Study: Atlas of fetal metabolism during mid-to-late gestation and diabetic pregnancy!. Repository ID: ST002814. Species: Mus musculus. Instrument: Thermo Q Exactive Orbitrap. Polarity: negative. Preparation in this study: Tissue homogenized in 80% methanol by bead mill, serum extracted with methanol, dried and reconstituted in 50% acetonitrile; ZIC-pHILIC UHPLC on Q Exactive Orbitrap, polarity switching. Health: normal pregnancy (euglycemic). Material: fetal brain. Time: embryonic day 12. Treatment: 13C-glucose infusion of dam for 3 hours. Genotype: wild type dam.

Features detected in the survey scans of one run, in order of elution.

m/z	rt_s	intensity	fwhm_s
315.8848	965	2.3e4	194
148.9605	965	1.9e4	250
388.8530	965	1.7e4	230
256.9153	965	1.3e4	223
314.8853	969	1.2e5	226
212.9495	969	1.4e4	191
348.8604	969	1.4e4	153
416.8322	969	1.4e4	209
272.9160	969	1.4e4	149
320.8900	969	1.3e4	41
436.8256	972	1.7e4	216
316.8816	972	1.4e4	226
173.9688	972	1.3e4	219
123.9451	976	4.3e4	24
329.9237	976	4.2e4	206
251.9466	976	2.9e4	216
105.9345	976	2.8e4	31
198.9485	976	1.7e4	194
293.7853	976	1.6e4	24
407.9009	979	3.8e4	216
414.8442	983	4.0e4	219
252.9434	983	2.4e4	205
492.8600	983	1.2e4	146
184.8946	986	2.9e4	14
330.9212	986	2.4e4	198
232.9488	986	1.7e4	145
372.8754	990	2.4e4	198
372.9139	990	1.4e4	184
182.9464	993	2.2e4	132
255.9181	996	1.9e4	202
238.8909	996	1.8e4	34
270.8925	1003	1.5e4	198
182.8993	1007	7.3e4	14
154.9584	1007	5.4e4	223
185.0288	1007	2.2e4	41
392.8625	1010	5.0e4	213
156.9418	1014	1.3e5	352
154.9709	1014	2.6e4	163
276.9257	1014	1.5e4	163
232.9362	1014	1.3e4	198
